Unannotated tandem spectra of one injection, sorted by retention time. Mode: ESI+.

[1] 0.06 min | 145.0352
            Ion m/z  Relative intensity
---------------------------------------
             84.960                  15
             97.008                  10
             99.044                   3
            102.970                   3
            121.966                   4
            122.019                 100

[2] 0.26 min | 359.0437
            Ion m/z  Relative intensity
---------------------------------------
             62.982                   9
             80.948                   2
            132.003                  10
            134.019                   5
            138.052                   4
            146.019                   4
            160.034                   3
            189.061                   3
            199.990                  20
            204.024                  14
            226.006                   4
            255.033                  10
            257.048                   8
            269.048                  59
            270.051                   2
            271.063                   2
            283.027                   2
            287.058                  16
            301.038                  13
            313.037                   2
            315.053                   5
            359.043                 100

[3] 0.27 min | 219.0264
            Ion m/z  Relative intensity
---------------------------------------
             62.982                   8
             80.948                   3
             82.945                 100
             85.029                   3
             86.993                   3
             87.977                   3
             90.977                  24
             98.919                   2
             98.975                   6
            116.986                   4
            134.997                   2
            159.050                  42
            162.050                   5
            177.061                  32

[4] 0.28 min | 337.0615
            Ion m/z  Relative intensity
---------------------------------------
             62.982                   4
             80.948                   4
            132.003                  17
            138.052                   7
            146.019                   6
            160.034                   4
            162.050                   2
            164.029                   4
            175.045                   9
            178.009                   5
            189.061                   2
            203.076                  16
            204.024                  30
            217.056                   7
            221.087                   5
            233.051                   5
            235.066                   2
            247.066                   7
            261.045                   3
            265.064                   2
            279.056                  18
            337.061                 100

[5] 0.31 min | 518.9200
            Ion m/z  Relative intensity
---------------------------------------
             52.973                   2
             56.065                   2
             59.919                   2
             66.988                   2
             80.948                  11
            111.866                   3
            112.896                   3
            364.385                   3
            403.008                 100
            457.365                   3
            460.966                  30

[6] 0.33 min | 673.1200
            Ion m/z  Relative intensity
---------------------------------------
            199.990                   6
            203.076                   3
            204.024                  10
            279.056                   5
            315.079                  68
            316.083                   3
            337.061                 100
            338.065                   7
            359.043                   2
            381.025                  34

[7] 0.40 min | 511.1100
            Ion m/z  Relative intensity
---------------------------------------
             55.912                   3
            139.148                   3
            199.075                   4
            225.054                  18
            243.065                  22
            261.075                   4
            269.044                   6
            287.055                  50
            305.064                  18
            331.044                 100
            332.048                   5

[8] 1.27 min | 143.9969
            Ion m/z  Relative intensity
---------------------------------------
             78.997                   3
             84.960                 100
             97.008                  18
            102.013                   3
            102.970                  27
            120.024                  46
            120.981                  14
            122.019                  48

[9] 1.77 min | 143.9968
            Ion m/z  Relative intensity
---------------------------------------
             56.965                   4
             78.997                   4
             84.960                 100
             97.008                  21
             98.096                   3
            102.013                   4
            102.970                  26
            120.023                  57
            120.981                  10
            122.019                  52

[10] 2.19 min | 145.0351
            Ion m/z  Relative intensity
---------------------------------------
             84.960                  11
             97.007                  11
            102.970                   3
            104.009                   2
            121.966                   2
            122.019                 100

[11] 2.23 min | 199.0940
            Ion m/z  Relative intensity
---------------------------------------
             65.017                   6
             66.013                   5
             74.097                 100
            100.076                  27
            199.092                  50

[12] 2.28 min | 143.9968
            Ion m/z  Relative intensity
---------------------------------------
             56.965                   4
             78.997                   5
             84.960                 100
             97.007                  29
            102.013                   4
            102.970                  20
            120.023                  65
            120.981                  11
            121.027                   2
            122.019                  71

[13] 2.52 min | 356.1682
            Ion m/z  Relative intensity
---------------------------------------
             60.062                   2
            232.886                   3
            325.661                   3
            350.673                   3
            356.169                 100

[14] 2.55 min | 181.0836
            Ion m/z  Relative intensity
---------------------------------------
             56.965                 100
             57.935                   7
             70.041                   3
             97.991                  27
            103.017                   4
            116.002                  25
            116.972                  61
            125.125                   4
            134.013                  10
            139.987                  21
            140.068                  17
            140.951                  17
            148.962                   6
            172.921                   4
            173.805                   4

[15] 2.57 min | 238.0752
            Ion m/z  Relative intensity
---------------------------------------
             65.961                   7
            126.987                   6
            128.163                   6
            212.805                   7
            215.058                 100
            233.070                  27

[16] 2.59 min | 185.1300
            Ion m/z  Relative intensity
---------------------------------------
             79.054                   3
             82.065                   4
             84.960                 100
            102.970                  17
            120.965                   4
            120.981                   4
            125.986                   5
            142.122                  11
            143.997                  16
            157.036                   2
            162.007                  12
            185.128                  30

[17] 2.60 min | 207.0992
            Ion m/z  Relative intensity
---------------------------------------
             84.960                 100
             88.917                   2
            102.971                  19
            120.981                   6
            122.897                   2
            125.986                  10
            143.997                  37
            149.059                   3
            207.099                  73

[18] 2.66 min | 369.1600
            Ion m/z  Relative intensity
---------------------------------------
             84.981                   4
            104.903                   5
            141.912                   6
            143.881                   5
            204.138                  22
            252.298                   6
            274.839                   5
            275.051                   5
            309.131                 100

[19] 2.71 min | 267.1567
            Ion m/z  Relative intensity
---------------------------------------
             69.944                   4
             73.896                   4
            117.057                  35
            141.897                   5
            143.073                  22
            199.027                   6
            224.972                   5
            225.969                 100
            231.751                   6
            267.155                  88

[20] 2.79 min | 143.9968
            Ion m/z  Relative intensity
---------------------------------------
             60.958                   5
             78.997                   5
             79.018                   7
             84.960                 100
             97.007                  31
             98.096                   2
            102.013                   4
            102.970                  24
            120.023                  80
            120.981                  13
            121.027                   2
            121.966                   3
            122.019                  92

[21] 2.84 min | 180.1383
            Ion m/z  Relative intensity
---------------------------------------
             56.965                  98
             97.991                  38
            116.002                  39
            116.972                  16
            123.068                   3
            134.012                  27
            140.068                   5
            152.023                   2
            166.078                   8
            180.138                 100

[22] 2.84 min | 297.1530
            Ion m/z  Relative intensity
---------------------------------------
             57.056                   6
             84.960                  17
             96.109                   6
            109.010                   8
            158.928                  14
            176.937                   7
            204.933                  41
            214.918                  11
            222.943                  11
            232.928                 100
            237.121                  29
            250.938                  68
            297.152                  17

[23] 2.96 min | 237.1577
            Ion m/z  Relative intensity
---------------------------------------
            197.012                  23
            210.903                   6
            218.154                  22
            237.157                 100

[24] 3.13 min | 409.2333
            Ion m/z  Relative intensity
---------------------------------------
             69.045                  80
            186.912                   7
            263.176                  10
            409.234                 100

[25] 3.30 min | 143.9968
            Ion m/z  Relative intensity
---------------------------------------
             56.965                   2
             60.958                   6
             78.997                   6
             79.018                  16
             84.960                  79
             88.023                   6
             97.008                  30
            102.013                   5
            102.970                  22
            120.024                  68
            120.981                   6
            121.966                   2
            122.019                 100

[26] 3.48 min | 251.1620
            Ion m/z  Relative intensity
---------------------------------------
             89.060                   4
            251.161                 100

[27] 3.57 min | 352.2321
            Ion m/z  Relative intensity
---------------------------------------
             55.892                   4
             70.949                   5
             77.053                   5
            195.876                   6
            249.194                  44
            292.199                  87
            322.737                   6
            352.233                 100

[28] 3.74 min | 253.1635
            Ion m/z  Relative intensity
---------------------------------------
             83.021                  24
             91.032                   5
            193.131                  28
            253.162                 100

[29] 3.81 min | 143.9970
            Ion m/z  Relative intensity
---------------------------------------
             56.965                   3
             60.958                   9
             70.013                   5
             78.997                   5
             79.018                  16
             84.960                  69
             88.023                  15
             97.008                  28
            102.013                   2
            102.970                  18
            120.024                  52
            120.980                   6
            121.966                   5
            122.019                 100

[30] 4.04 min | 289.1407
            Ion m/z  Relative intensity
---------------------------------------
             56.010                   5
             90.977                  44
            160.021                   7
            213.047                   6
            224.812                   8
            242.907                  13
            243.851                   7
            289.141                 100

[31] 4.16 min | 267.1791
            Ion m/z  Relative intensity
---------------------------------------
             83.022                  19
            207.147                  27
            208.150                   2
            267.179                 100

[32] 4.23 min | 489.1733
            Ion m/z  Relative intensity
---------------------------------------
             56.965                   5
             68.017                   5
            112.998                   6
            172.942                  34
            190.953                  10
            255.732                   6
            345.171                  10
            363.182                  21
            407.118                  12
            425.131                  42
            443.142                 100

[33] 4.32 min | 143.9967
            Ion m/z  Relative intensity
---------------------------------------
             56.965                   6
             60.958                  12
             70.013                   3
             78.997                   3
             79.018                  21
             84.960                  77
             88.023                  17
             97.008                  20
            102.970                  20
            120.024                  40
            120.980                   6
            121.966                  11
            122.019                 100

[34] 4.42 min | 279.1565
            Ion m/z  Relative intensity
---------------------------------------
             80.948                  16
            151.960                   3
            204.044                   3
            260.238                   3
            279.156                 100

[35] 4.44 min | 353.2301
            Ion m/z  Relative intensity
---------------------------------------
             72.012                   6
             80.004                   7
            103.880                   6
            165.092                   6
            284.815                   7
            353.229                 100

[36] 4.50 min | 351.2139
            Ion m/z  Relative intensity
---------------------------------------
            107.127                   7
            160.964                   8
            253.236                   9
            287.116                  27
            305.126                  18
            351.215                 100

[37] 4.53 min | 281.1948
            Ion m/z  Relative intensity
---------------------------------------
             55.925                   2
             59.038                   2
             64.934                   2
             82.945                   3
             83.022                  17
            221.163                  25
            281.194                 100

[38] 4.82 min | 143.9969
            Ion m/z  Relative intensity
---------------------------------------
             56.965                   6
             60.958                  14
             62.929                  16
             70.013                   8
             78.997                   2
             79.018                  55
             84.960                  75
             88.023                  38
             97.008                  18
            102.970                  13
            103.956                   8
            104.008                   2
            120.023                  32
            120.965                   8
            120.981                   6
            121.966                  97
            122.019                 100

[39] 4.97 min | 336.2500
            Ion m/z  Relative intensity
---------------------------------------
            105.070                  11
            106.074                   7
            209.132                  12
            224.800                   5
            304.226                  22
            318.241                   6
            336.252                 100

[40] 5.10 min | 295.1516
            Ion m/z  Relative intensity
---------------------------------------
             69.070                   4
             81.070                   5
             84.961                   3
             86.008                   3
             95.085                   4
            109.101                   4
            112.033                   4
            262.234                   4
            277.216                   4
            295.151                 100

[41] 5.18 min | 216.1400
            Ion m/z  Relative intensity
---------------------------------------
             95.085                   3
            133.927                  18
            151.938                  53
            157.026                   3
            187.100                   5
            216.138                 100

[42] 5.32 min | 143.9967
            Ion m/z  Relative intensity
---------------------------------------
             56.965                   7
             60.958                  12
             62.929                  15
             70.013                   8
             79.018                  87
             84.960                  61
             88.023                  57
             97.007                  16
             97.029                   2
            102.970                  13
            103.955                  12
            120.023                  24
            120.965                   9
            120.981                   4
            121.966                 100
            122.019                  68
            134.013                   2

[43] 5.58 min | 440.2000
            Ion m/z  Relative intensity
---------------------------------------
            162.019                  15
            236.810                  12
            313.119                  10
            440.201                 100

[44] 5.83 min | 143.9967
            Ion m/z  Relative intensity
---------------------------------------
             56.965                   9
             60.958                  10
             62.929                  15
             70.013                   8
             79.018                  68
             84.960                  49
             88.023                  43
             97.008                   8
             98.096                   2
            102.970                  10
            103.955                   7
            120.023                  15
            120.965                   9
            120.981                   4
            121.966                 100
            122.019                  54

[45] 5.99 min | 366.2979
            Ion m/z  Relative intensity
---------------------------------------
             69.888                   7
            120.988                   7
            214.217                   7
            324.107                   8
            366.298                 100

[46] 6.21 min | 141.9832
            Ion m/z  Relative intensity
---------------------------------------
             55.054                   2
             56.943                   4
             56.965                  14
             58.961                   4
             59.931                  22
             60.045                   3
             60.958                   6
             70.013                  18
             72.937                  12
             75.100                   4
             79.018                  82
             88.023                  51
             90.948                   5
             97.008                   3
            100.957                   6
            113.964                  16
            118.943                   3
            118.967                 100
            120.023                  11
            131.974                   4
            141.983                   3

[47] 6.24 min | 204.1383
            Ion m/z  Relative intensity
---------------------------------------
             72.937                   4
            113.964                 100
            126.997                   2
            131.974                  47
            154.989                   7
            163.829                   2
            204.138                  61

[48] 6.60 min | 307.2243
            Ion m/z  Relative intensity
---------------------------------------
             55.041                   5
             59.016                   5
             67.054                   6
             81.070                  11
             95.086                   9
             97.065                   8
             97.101                   9
            109.101                   9
            121.101                   7
            123.117                   5
            135.117                   9
            151.005                   6
            170.179                   6
            307.225                 100

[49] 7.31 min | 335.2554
            Ion m/z  Relative intensity
---------------------------------------
             66.882                   6
             69.070                   6
             70.895                   5
             80.947                   7
             81.070                  14
             95.085                  10
             97.101                   8
            170.147                   6
            310.213                   7
            331.709                   6
            335.255                 100

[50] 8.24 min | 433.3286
            Ion m/z  Relative intensity
---------------------------------------
             66.981                   3
            176.808                   3
            206.814                   3
            239.275                   3
            260.298                   3
            307.135                   6
            309.151                  19
            311.166                  17
            319.284                   3
            327.161                   6
            328.181                   5
            329.140                   5
            329.177                 100
            347.188                  43
            352.194                   7
            387.422                   4
            414.754                   3
            417.150                   3
            420.067                   3
            431.110                   3
            433.330                  47

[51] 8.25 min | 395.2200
            Ion m/z  Relative intensity
---------------------------------------
            116.972                  41
            116.984                  30
            131.000                  27
            143.000                   9
            145.016                  21
            158.995                  42
            170.995                  20
            173.011                  65
            174.990                  79
            177.005                  43
            185.011                  23
            187.026                  19
            189.005                  77
            191.021                  11
            203.021                  22
            209.083                  19
            313.166                  33
            330.179                  27
            331.178                 100
            348.190                   9
            349.189                  62
            367.200                  20

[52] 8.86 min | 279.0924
            Ion m/z  Relative intensity
---------------------------------------
             83.983                   6
             90.976                   6
            127.026                   7
            204.043                  13
            219.057                  15
            279.093                 100

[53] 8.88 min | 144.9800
            Ion m/z  Relative intensity
---------------------------------------
             62.929                  19
            103.955                  11
            120.965                   3
            121.966                 100
            144.982                   4

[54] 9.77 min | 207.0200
            Ion m/z  Relative intensity
---------------------------------------
            115.964                 100
            116.972                   5
            133.974                  37
            156.990                   5
            165.991                   7
            184.001                  13

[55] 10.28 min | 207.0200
            Ion m/z  Relative intensity
---------------------------------------
            115.964                 100
            116.972                   3
            133.974                  34
            156.991                   5
            165.991                   7
            184.002                  11

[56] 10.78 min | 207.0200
            Ion m/z  Relative intensity
---------------------------------------
            115.964                 100
            116.972                   3
            133.974                  42
            156.991                   2
            165.991                   6
            184.002                  15

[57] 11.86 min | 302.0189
            Ion m/z  Relative intensity
---------------------------------------
             58.066                   4
             70.065                  30
             71.930                   5
             72.937                  17
             88.076                   3
             90.948                  16
             97.076                   4
             99.091                   5
             99.948                   9
            101.964                   4
            108.958                   5
            112.099                 100
            115.979                   3
            116.951                   4
            117.959                   5
            130.966                   4
            132.946                   4
            174.008                   4
            209.874                   4
            243.007                   5
            256.888                  13
            302.018                  12

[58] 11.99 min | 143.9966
            Ion m/z  Relative intensity
---------------------------------------
             56.965                  16
             60.958                  16
             61.928                   4
             62.929                  17
             70.013                  15
             79.018                  90
             81.014                   2
             84.960                  94
             88.023                  69
             97.008                   7
             97.028                   2
             98.097                   4
            102.970                  21
            103.955                   9
            116.972                   3
            118.967                   4
            119.968                   2
            120.024                  10
            120.965                  22
            120.981                  10
            121.966                 100
            122.019                  44

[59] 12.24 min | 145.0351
            Ion m/z  Relative intensity
---------------------------------------
             62.929                   7
             84.960                  12
             97.008                  10
            102.970                   3
            103.955                   3
            121.966                  36
            122.019                 100

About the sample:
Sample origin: Homo sapiens
Acquired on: Q Exactive
Preparation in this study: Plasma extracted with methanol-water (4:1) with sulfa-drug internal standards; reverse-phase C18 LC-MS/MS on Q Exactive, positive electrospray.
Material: blood plasma
Sampling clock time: 5:20
Extract: methanol-water (4:1)
Clinical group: sleep deprivation
Method: C18 positive mode Q Exactive
Time: Visit2
Dataset: ONR Primary - Human-Plasma
Keywords: GNPS, metabolomics, sleep, humans
